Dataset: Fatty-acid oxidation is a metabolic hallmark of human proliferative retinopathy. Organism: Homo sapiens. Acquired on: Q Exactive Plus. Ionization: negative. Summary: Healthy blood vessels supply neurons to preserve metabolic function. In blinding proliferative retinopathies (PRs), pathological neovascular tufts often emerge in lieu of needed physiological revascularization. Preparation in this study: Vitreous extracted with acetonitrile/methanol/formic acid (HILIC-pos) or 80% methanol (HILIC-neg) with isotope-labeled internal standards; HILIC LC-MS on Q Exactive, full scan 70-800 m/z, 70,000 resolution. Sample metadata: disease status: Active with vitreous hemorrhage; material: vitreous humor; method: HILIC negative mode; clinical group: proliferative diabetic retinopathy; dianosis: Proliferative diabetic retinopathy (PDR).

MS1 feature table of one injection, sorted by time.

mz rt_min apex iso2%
142.020 0.34 3.5e5 -
141.001 0.35 1.4e5 -
288.076 0.35 1.5e5 -
85.999 0.36 1.6e6 -
110.993 0.36 2.8e5 -
134.973 0.36 1.7e5 -
115.997 0.36 1.3e5 -
109.996 0.36 5.2e5 -
283.264 0.36 4.3e5 -
274.060 0.36 3.7e5 -
99.006 0.36 3.7e5 -
155.002 0.36 3.2e5 -
194.940 0.36 2.0e5 -
85.027 0.36 1.6e5 -
170.971 0.37 1.5e5 -
214.079 0.38 4.0e5 -
148.989 0.38 2.4e5 -
190.999 0.38 1.8e5 -
75.009 0.38 1.8e5 -
116.929 0.38 1.8e5 -
177.040 0.39 9.8e5 -
119.017 0.39 9.2e5 -
100.934 0.39 9.2e5 -
155.947 0.39 3.3e5 -
95.980 0.39 2.3e5 -
212.058 0.39 2.0e5 -
96.977 0.39 1.3e5 -
89.024 0.39 1.1e6 -
212.067 0.39 9.9e5 -
175.037 0.39 2.6e5 -
175.051 0.39 2.3e5 -
96.009 0.39 1.8e5 -
156.013 0.40 1.5e6 -
124.012 0.40 1.7e5 -
100.934 0.41 8.3e5 -
141.001 0.41 1.8e5 -
110.993 0.41 3.4e5 -
276.943 0.41 1.4e5 -
176.984 0.41 7.1e5 -
155.002 0.41 4.0e5 -
117.001 0.41 1.9e5 -
115.921 0.42 1.5e5 -
212.083 0.43 8.7e5 -
175.035 0.43 2.3e5 -
175.051 0.44 2.1e5 -
247.062 0.44 1.8e5 -
100.934 0.45 8.7e5 -
289.073 0.45 1.5e5 -
212.065 0.45 9.3e5 -
89.024 0.47 1.3e6 -
110.993 0.47 3.0e5 -
175.036 0.48 2.2e5 -
141.001 0.48 1.7e5 -
100.934 0.48 9.2e5 -
175.051 0.48 2.3e5 -
137.036 0.49 1.3e5 -
177.040 0.51 1.1e6 -
187.973 0.51 1.2e6 -
130.944 0.51 4.0e5 -
205.160 0.52 2.6e5 -
254.961 0.52 2.3e5 -
233.047 0.52 2.1e5 -
287.044 0.52 1.7e5 -
212.055 0.52 1.4e5 -
141.001 0.55 1.7e5 -
89.024 0.56 1.4e6 -
222.951 0.57 1.4e5 -
208.935 0.57 2.4e5 -
127.001 0.59 3.8e5 -
141.001 0.59 1.7e5 -
257.046 0.60 3.6e5 -
286.046 0.60 1.7e5 -
101.024 0.60 1.4e5 -
175.036 0.61 2.3e5 -
163.113 0.61 2.0e5 -
89.024 0.61 1.5e6 -
142.020 0.61 5.2e5 -
175.051 0.62 2.4e5 -
124.012 0.63 1.5e5 -
175.037 0.64 5.1e5 -
89.024 0.64 1.4e6 -
177.040 0.64 1.1e6 -
100.934 0.64 9.3e5 -
142.020 0.64 5.1e5 -
212.058 0.65 2.2e5 -
175.036 0.66 2.2e5 -
141.001 0.66 1.6e5 -
89.024 0.66 1.4e6 -
175.051 0.67 2.1e5 -
233.924 0.67 1.7e5 -
175.037 0.70 2.2e5 -
89.024 0.70 1.4e6 -
141.001 0.70 1.6e5 -
174.955 0.71 6.8e5 -
156.944 0.71 3.0e5 -
173.958 0.73 1.0e6 -
345.014 0.73 2.4e5 -
202.986 0.74 2.7e5 -
175.051 0.74 2.4e5 -
198.966 0.74 2.7e5 -
215.005 0.74 2.5e5 -
330.998 0.74 2.1e5 -
188.971 0.76 8.6e5 -
110.993 0.76 2.8e5 -
89.024 0.77 1.3e6 -
261.057 0.77 2.2e5 -
211.010 0.77 1.9e5 -
232.925 0.77 1.1e6 -
267.036 0.77 7.1e5 -
155.947 0.77 4.3e5 -
188.977 0.77 2.1e5 -
182.979 0.77 2.4e5 -
312.987 0.77 1.6e5 -
78.967 0.78 1.4e5 -
212.061 0.80 3.1e5 -
100.934 0.81 8.7e5 -
299.063 0.81 6.7e5 -
124.011 0.81 1.4e5 -
89.024 0.82 1.5e6 -
177.040 0.82 1.1e6 -
175.050 0.82 2.2e5 -
174.962 0.82 1.8e5 -
260.956 0.83 2.5e5 -
201.989 0.83 3.5e5 -
176.976 0.83 1.9e5 -
110.993 0.84 3.1e5 -
170.960 0.84 1.9e5 -
202.054 0.84 1.4e5 -
175.037 0.84 2.2e5 -
100.934 0.84 1.0e6 -
175.051 0.84 2.5e5 -
124.012 0.84 1.4e5 -
127.001 0.86 4.2e5 -
89.024 0.87 1.4e6 -
196.994 0.87 2.2e5 -
141.001 0.88 1.8e5 -
292.891 0.88 1.6e5 -
187.977 0.89 1.7e5 -
77.970 0.90 2.1e5 -
96.977 0.92 1.4e5 -
100.934 0.93 9.2e5 -
89.024 0.94 1.3e6 -
313.079 0.94 4.6e5 -
695.316 0.94 2.8e5 -
91.022 0.94 2.7e5 -
190.992 0.94 1.5e5 -
89.024 0.95 1.3e6 -
100.934 0.95 1.0e6 -
246.940 0.95 7.2e5 -
165.041 0.95 7.8e5 -
212.089 0.95 3.9e5 -
169.963 0.95 2.7e5 -
89.024 0.96 1.3e6 -
100.934 0.96 8.6e5 -
212.058 0.97 1.7e5 -
564.346 0.97 1.5e5 -
141.001 0.98 1.4e5 -
157.123 0.98 4.0e5 -
99.045 0.98 5.2e5 -
367.213 0.99 3.3e5 -
240.059 0.99 1.7e5 -
239.060 1.00 1.4e6 -
113.061 1.00 5.4e5 -
212.059 1.00 1.6e5 -
241.057 1.00 1.4e5 -
223.028 1.00 6.2e5 -
297.047 1.00 2.2e5 -
257.187 1.00 1.6e5 -
327.182 1.00 1.5e5 -
153.092 1.00 1.3e5 -
99.045 1.01 1.2e6 -
97.066 1.01 3.2e5 -
357.192 1.01 2.6e5 -
221.155 1.01 2.1e5 -
95.050 1.01 2.0e5 -
167.072 1.01 1.8e5 -
225.114 1.01 1.8e5 -
415.235 1.01 1.7e5 -
226.182 1.01 1.5e5 -
313.166 1.01 1.5e5 -
113.061 1.01 7.0e5 -
175.035 1.01 2.9e5 -
242.176 1.01 2.3e5 -
169.087 1.01 2.2e5 -
139.077 1.01 2.1e5 -
299.150 1.01 1.9e5 -
255.124 1.01 1.6e5 -
301.166 1.01 1.4e5 -
71.014 1.01 1.4e5 -
413.219 1.01 1.4e5 -
208.069 1.01 6.5e5 -
299.117 1.01 5.0e5 -
157.033 1.01 2.3e5 -
267.124 1.01 1.6e5 -
174.059 1.02 1.9e5 -
383.120 1.02 1.6e5 -
90.986 1.02 1.6e6 -
119.017 1.02 9.0e5 -
205.054 1.02 2.5e5 -
243.124 1.02 1.9e5 -
